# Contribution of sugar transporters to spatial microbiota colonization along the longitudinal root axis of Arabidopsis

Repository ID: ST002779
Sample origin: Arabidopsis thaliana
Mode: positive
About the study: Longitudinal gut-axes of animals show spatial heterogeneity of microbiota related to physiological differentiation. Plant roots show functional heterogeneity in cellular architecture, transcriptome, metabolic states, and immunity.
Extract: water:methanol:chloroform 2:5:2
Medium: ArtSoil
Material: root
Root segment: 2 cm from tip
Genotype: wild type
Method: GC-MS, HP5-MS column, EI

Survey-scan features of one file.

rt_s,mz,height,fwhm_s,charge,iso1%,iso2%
646,191.001,1.1e4,2,-,-,-
646,250.982,9.1e3,2,1,26,-
646,285.040,8.6e3,2,1,20,-
646,310.963,6.6e3,2,-,-,-
646,368.950,6.2e3,2,1,40,30
646,312.947,5.7e3,2,-,-,-
646,344.988,5.1e3,1,-,-,-
646,296.923,4.6e3,2,-,-,-
646,300.055,4.5e3,2,-,-,-
646,189.018,3.5e3,2,-,-,-
646,145.082,3.4e3,1,-,-,-
646,339.002,2.6e3,2,-,-,-
646,98.058,2.3e3,2,-,-,-
646,359.020,2.3e3,2,-,-,-
646,311.961,2.1e3,2,-,-,-
646,295.059,2.1e3,2,-,-,-
647,117.018,8.1e3,1,1,16,-
647,192.999,3.5e3,3,-,-,-
647,308.958,3.0e3,2,-,-,-
647,85.099,2.2e3,3,-,-,-
647,71.084,3.0e3,3,-,-,-
648,135.009,1.5e4,1,-,-,-
648,163.091,1.0e4,2,1,15,-
648,157.048,3.2e3,2,-,-,-
648,129.034,1.7e4,2,-,-,-
648,203.051,1.5e4,2,-,-,-
648,117.026,1.4e4,2,1,12,-
648,135.019,1.4e4,1,-,-,-
648,193.086,1.3e4,2,-,-,-
648,116.062,1.3e4,2,-,-,-
648,207.073,1.2e4,2,1,17,-
648,260.083,1.2e4,2,-,-,-
648,115.001,1.1e4,2,-,-,-
648,91.055,6.9e3,2,1,14,10
648,119.031,6.8e3,2,-,-,-
648,205.047,6.7e3,2,1,17,-
648,350.131,6.4e3,2,1,32,17
648,103.025,6.2e3,2,-,-,-
648,99.020,6.1e3,2,-,-,-
648,204.086,5.7e3,2,-,-,-
